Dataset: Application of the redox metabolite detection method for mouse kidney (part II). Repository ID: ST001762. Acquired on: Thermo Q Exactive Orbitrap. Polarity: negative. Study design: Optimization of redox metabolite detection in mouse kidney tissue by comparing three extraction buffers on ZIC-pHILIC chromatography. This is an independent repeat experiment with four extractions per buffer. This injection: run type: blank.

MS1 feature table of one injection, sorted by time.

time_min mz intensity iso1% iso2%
12.09 162.960 1.5e5 - -
12.09 360.888 9.5e4 - -
12.20 73.029 4.1e5 - -
12.24 140.966 1.2e5 - -
12.24 197.166 6.3e4 - -
12.27 108.020 8.0e4 - -
12.35 319.899 6.3e4 - -
12.42 96.977 1.9e5 - -
12.42 260.929 9.6e4 - -
12.53 141.056 6.5e4 - -
12.67 235.953 1.4e5 - -
12.67 288.949 1.2e5 - -
12.67 313.931 9.4e4 - -
12.67 112.004 6.4e4 - -
12.75 96.977 2.0e5 - -
12.82 90.010 6.0e4 - -
12.82 165.997 5.9e4 - -
12.89 320.896 1.9e5 - -
12.89 134.973 1.0e5 - -
12.96 237.124 4.1e5 16 -
12.96 239.140 6.9e4 - -
12.96 169.098 6.6e4 - -
12.96 170.997 6.5e4 - -
13.00 96.977 2.0e5 - -
13.11 173.957 2.4e5 - -
13.11 174.955 1.7e5 - -
13.11 196.976 8.9e4 - -
13.11 156.955 7.2e4 - -
13.11 221.182 6.4e4 - -
13.15 280.903 8.9e4 - -
13.18 195.906 2.4e5 - -
13.22 196.903 6.3e4 - -
13.26 192.911 9.0e4 - -
13.26 233.924 5.9e4 - -
13.29 273.883 8.8e4 - -
13.29 398.873 8.3e4 21 -
13.36 436.827 5.8e4 - -
13.40 110.940 5.8e4 - -
13.44 112.937 3.8e5 - -
13.44 96.977 2.4e5 - -
13.44 136.943 8.6e4 - -
13.47 312.172 9.8e4 - -
13.47 309.174 9.4e4 - -
13.58 126.092 6.2e4 - -
13.62 154.947 3.4e5 - -
13.62 194.952 6.3e4 - -
13.65 208.934 1.2e5 - -
13.65 294.179 1.1e5 - -
13.65 210.931 6.2e4 - -
13.65 420.855 6.0e4 36 -
13.69 96.977 2.6e5 - -
13.69 294.134 7.8e4 - -
13.69 199.134 6.8e4 - -
13.73 73.029 4.1e5 - -
13.73 109.041 3.7e5 - -
13.73 123.056 6.3e4 - -
13.76 187.097 7.5e4 - -
13.80 116.983 1.6e5 - -
13.80 244.985 1.5e5 - -
13.80 485.134 1.2e5 27 -
13.80 200.986 8.8e4 - -
13.84 562.858 7.6e4 - -
13.84 380.863 7.4e4 - -
13.87 354.879 1.3e5 16 19
13.91 414.845 1.2e5 - -
13.91 467.142 8.9e4 - -
13.94 232.924 2.6e5 - -
13.94 310.902 1.2e5 19 -
13.94 292.891 7.0e4 - -
13.98 194.940 1.1e5 - -
14.01 96.977 2.4e5 - -
14.01 297.153 1.6e5 23 -
14.01 499.149 1.2e5 - -
14.01 90.010 6.1e4 - -
14.01 281.150 5.7e4 - -
14.05 336.868 8.1e4 - -
14.06 164.035 8.9e4 - -
14.06 221.154 6.3e4 - -
14.06 151.076 5.7e4 - -
14.08 439.113 1.0e5 - -
14.08 513.165 8.1e4 - -
14.08 210.972 7.0e4 - -
14.11 235.121 9.0e4 - -
14.13 96.977 2.3e5 - -
14.13 99.009 6.8e4 - -
14.13 184.968 6.7e4 - -
14.13 211.145 6.4e4 - -
14.13 340.203 6.2e4 - -
14.18 109.041 1.1e5 - -
14.21 114.020 8.9e4 - -
14.23 96.977 2.4e5 - -
14.23 111.000 1.4e5 - -
14.23 179.989 5.9e4 - -
14.31 297.917 1.1e5 - -
14.31 74.994 5.8e4 - -
14.33 143.035 2.5e5 - -
14.33 179.989 5.7e4 - -
14.36 280.207 5.7e4 - -
14.38 200.986 8.8e4 - -
14.38 266.151 8.0e4 - -
14.41 131.990 9.0e4 - -
14.43 188.951 3.6e5 9 -
14.43 115.004 1.1e5 - -
14.43 111.045 6.2e4 - -
14.46 96.977 2.9e5 - -
14.46 144.962 1.1e5 - -
14.46 275.935 1.1e5 - -
14.46 137.967 5.8e4 - -
14.48 109.041 3.7e5 - -
14.48 98.025 7.5e4 - -
14.48 90.010 7.3e4 - -
14.48 236.870 7.3e4 - -
14.50 239.871 6.1e4 - -
14.53 486.876 6.3e4 - -
14.53 153.992 6.1e4 - -
14.53 192.945 6.1e4 - -
14.55 238.870 1.1e5 - -
14.55 315.885 6.0e4 - -
14.58 270.925 6.6e4 - -
14.60 109.041 2.2e5 - -
14.63 257.924 1.5e5 - -
14.63 184.961 6.5e4 - -
14.63 126.092 6.3e4 - -
14.65 408.899 2.1e5 - -
14.65 485.879 7.4e4 - -
14.65 180.989 6.4e4 - -
14.68 113.024 7.5e4 - -
14.70 250.145 1.1e5 - -
14.70 211.134 7.0e4 - -
14.73 329.924 2.2e5 - -
14.73 191.020 1.5e5 - -
14.73 326.188 9.6e4 - -
14.73 194.988 6.1e4 - -
14.75 190.948 2.5e5 - -
14.75 169.135 7.0e4 - -
14.75 114.936 5.9e4 - -
14.78 106.041 1.5e5 - -
14.78 388.892 1.3e5 20 19
14.78 146.959 8.9e4 - -
14.80 588.854 9.2e4 - -
14.80 265.163 6.1e4 - -
14.83 484.879 2.5e5 - -
14.83 330.921 1.8e5 - -
14.83 272.894 1.4e5 - -
14.85 103.040 9.2e4 - -
14.85 511.875 9.1e4 - -
14.85 99.045 7.1e4 - -
14.85 338.895 6.7e4 - -
14.88 96.977 3.1e5 - -
14.88 358.881 1.4e5 - -
14.88 234.872 7.5e4 - -
14.88 163.076 6.5e4 - -
14.88 105.056 6.5e4 - -
14.88 428.837 6.1e4 - -
14.88 509.879 6.0e4 - -
14.93 407.902 2.7e5 - -
14.93 235.953 5.9e4 - -
14.98 254.884 1.0e5 - -
15.00 96.977 2.7e5 - -
15.00 396.865 5.9e4 - -
15.03 133.066 6.0e4 - -
15.05 96.985 8.6e4 - -
15.05 146.025 6.6e4 - -
15.05 290.894 6.2e4 - -
15.08 198.954 3.4e5 - -
15.08 432.899 1.3e5 - -
15.08 315.894 1.1e5 - -
15.08 337.898 8.5e4 - -
15.08 395.868 6.2e4 - -
15.08 211.134 6.0e4 - -
15.08 173.082 5.7e4 - -
15.10 106.041 2.9e5 - -
15.10 510.876 2.0e5 - -
15.10 109.041 1.6e5 - -
15.10 394.868 1.4e5 - -
15.10 352.858 6.9e4 - -
15.10 211.145 5.9e4 - -
15.13 152.035 6.3e4 - -
15.15 242.961 9.1e4 - -
15.15 277.931 8.2e4 - -
15.18 336.898 3.3e5 - -
15.18 562.857 7.2e4 28 -
15.20 379.909 7.9e4 - -
15.20 159.103 6.2e4 - -
15.20 111.045 6.0e4 - -
15.23 96.977 3.1e5 - -
15.23 335.902 9.7e4 - -
15.25 440.872 8.4e4 - -
15.25 606.864 6.4e4 - -
15.25 176.895 5.7e4 - -
15.28 259.920 1.2e5 - -
15.28 302.928 8.4e4 - -
15.30 380.906 1.3e5 - -
15.30 492.864 5.8e4 - -
15.35 276.932 2.9e5 - -
15.35 197.166 6.3e4 - -
15.38 94.984 6.4e4 - -
15.40 169.135 6.9e4 - -
15.42 260.918 6.5e4 - -
15.43 164.984 7.1e4 - -
15.45 106.041 3.4e5 - -
15.45 109.041 1.6e5 - -
15.45 197.958 1.0e5 - -
15.48 138.987 6.6e4 - -
15.50 220.936 1.5e5 - -
15.60 299.913 7.6e4 - -
15.63 169.134 8.0e4 - -
15.63 227.129 7.3e4 - -
15.63 207.139 5.7e4 - -
15.68 163.113 6.3e4 - -
15.70 106.041 2.6e5 - -
15.70 116.080 7.3e4 - -
15.70 186.077 5.9e4 - -
15.73 298.913 3.1e5 - -
15.73 92.022 7.1e4 - -
15.75 275.880 5.7e4 - -
15.80 112.999 6.2e4 - -
15.80 184.938 6.0e4 - -
15.80 212.075 5.8e4 - -
15.83 106.041 3.1e5 - -
15.83 96.977 2.6e5 - -
15.83 109.041 2.0e5 - -
15.83 108.020 7.2e4 - -
15.83 122.036 7.0e4 - -
15.90 274.880 2.8e5 - -
15.98 234.872 8.9e4 - -
15.98 83.025 6.6e4 - -
16.00 242.872 6.6e4 - -
16.03 316.890 3.5e5 23 -
16.03 354.921 6.7e4 - -
16.03 236.870 5.9e4 - -
16.05 260.928 5.8e4 - -
16.08 496.837 1.1e5 32 -
16.10 270.888 1.5e5 - -
16.13 436.870 7.2e4 - -
16.13 354.904 6.2e4 - -
16.15 211.145 5.9e4 - -
16.20 240.871 1.3e5 - -
16.20 290.894 9.3e4 - -
16.20 173.118 6.3e4 - -
16.20 199.134 5.7e4 - -
16.23 428.837 6.6e4 41 12
16.25 159.103 6.5e4 - -
16.25 211.134 6.4e4 - -
16.25 147.030 5.9e4 - -
16.28 186.115 6.1e4 - -
16.33 350.861 4.4e5 - -
16.33 186.077 7.5e4 - -
16.35 112.999 6.1e4 - -
16.37 351.860 1.2e5 - -
16.40 216.854 1.8e5 - -
16.42 196.903 3.5e5 - -
16.47 109.041 3.1e5 - -
16.47 122.036 1.4e5 - -
16.47 137.036 8.8e4 - -
16.47 187.061 6.5e4 - -
16.47 108.020 6.4e4 - -
16.52 128.914 7.9e4 - -
16.52 116.080 5.7e4 - -
16.55 178.095 6.2e4 - -
16.60 414.845 1.5e5 - -
16.60 156.954 7.0e4 - -
16.60 184.961 6.7e4 - -
16.62 125.061 6.8e4 - -
16.62 518.819 5.8e4 - -
16.65 290.894 1.3e5 - -
16.65 235.121 9.7e4 - -
16.65 176.895 7.5e4 - -
16.65 360.888 6.8e4 - -
16.65 239.871 6.3e4 - -
16.72 211.145 5.8e4 - -
16.75 234.872 7.7e4 - -
16.77 138.941 7.4e4 - -
16.77 111.045 6.3e4 - -
16.80 130.051 6.2e4 - -
16.80 158.909 5.8e4 - -
16.85 526.848 7.3e4 - -
16.87 156.908 2.2e5 - -
16.87 106.041 9.7e4 - -
16.87 160.910 7.1e4 - -
16.87 131.990 5.7e4 - -
16.90 118.927 2.7e5 - -
16.92 169.135 6.2e4 - -
16.95 392.863 2.2e5 - -
17.00 332.896 1.8e5 19 -
17.00 237.871 8.4e4 - -
17.00 116.924 6.0e4 - -
17.02 109.041 1.9e5 - -
17.02 122.036 7.1e4 - -
17.02 92.025 6.0e4 - -
17.07 76.970 3.7e5 - -
17.07 436.827 7.3e4 - -
17.07 105.936 7.1e4 - -
17.10 279.233 8.6e4 - -
17.15 186.115 6.5e4 - -
17.17 174.954 6.7e4 - -
17.20 118.933 9.9e4 - -
17.25 368.871 7.1e4 - -
17.27 99.926 8.6e4 - -
17.27 151.076 6.2e4 - -
17.35 96.977 1.7e5 - -
17.35 196.910 1.5e5 - -
17.35 294.831 1.1e5 - -
17.35 212.075 7.7e4 - -
17.35 90.010 6.3e4 - -
17.40 163.076 5.8e4 - -
17.42 166.054 1.4e5 - -
17.42 315.885 9.0e4 - -
17.45 220.936 7.9e4 - -
17.50 194.940 6.8e4 - -
17.57 187.061 6.0e4 - -
17.62 224.930 6.3e4 - -
17.67 96.977 1.7e5 - -
17.67 232.937 6.7e4 - -
17.70 184.938 1.7e5 - -
17.70 186.933 6.8e4 - -
17.72 244.874 8.3e4 - -
17.72 133.066 6.7e4 - -
17.75 116.924 6.5e4 - -
17.75 89.061 5.8e4 - -
17.77 410.837 6.3e4 - -
17.77 220.147 6.3e4 - -
17.82 250.153 1.2e5 - -
17.85 106.041 1.5e5 - -
17.85 109.041 1.0e5 - -
17.90 252.944 8.7e4 - -
17.97 108.020 6.9e4 - -
18.00 143.916 1.3e5 - -
18.00 139.938 8.8e4 - -
18.02 96.960 7.3e4 - -
18.05 251.947 1.2e5 26 -
18.05 211.134 6.7e4 - -
18.10 187.097 6.7e4 - -
18.12 138.910 1.5e5 - -
18.12 186.115 6.4e4 - -
18.15 199.134 6.0e4 - -
18.17 270.888 6.4e4 - -
18.20 105.056 6.6e4 - -
18.25 106.041 1.7e5 - -
18.25 109.041 1.6e5 - -
18.27 96.977 1.6e5 - -
18.32 99.926 6.5e4 - -
18.37 235.953 7.1e4 - -
18.42 370.894 6.7e4 - -
18.47 90.971 4.1e5 - -
18.47 147.030 6.0e4 - -
18.54 388.854 6.7e4 - -
18.57 288.894 7.0e4 - -
18.64 220.147 6.1e4 - -
18.67 109.041 7.1e4 - -
18.72 272.894 6.6e4 - -
18.74 173.082 5.8e4 - -
19.04 109.041 1.2e5 - -
19.09 348.861 6.2e4 - -
19.27 156.908 8.7e4 - -
19.52 235.953 9.1e4 - -
19.59 120.972 3.9e5 - -
19.59 292.916 8.1e4 - -
19.64 106.041 1.2e5 - -
19.64 232.949 6.6e4 - -
19.79 141.056 5.9e4 - -
19.84 276.926 6.2e4 - -
19.87 90.010 6.5e4 - -
19.89 106.041 1.4e5 - -
20.12 106.041 2.4e5 - -
20.12 109.041 2.0e5 - -
20.12 113.036 7.1e4 - -
20.12 86.025 5.8e4 - -
20.29 156.943 4.0e5 - -
20.54 106.041 1.1e5 - -
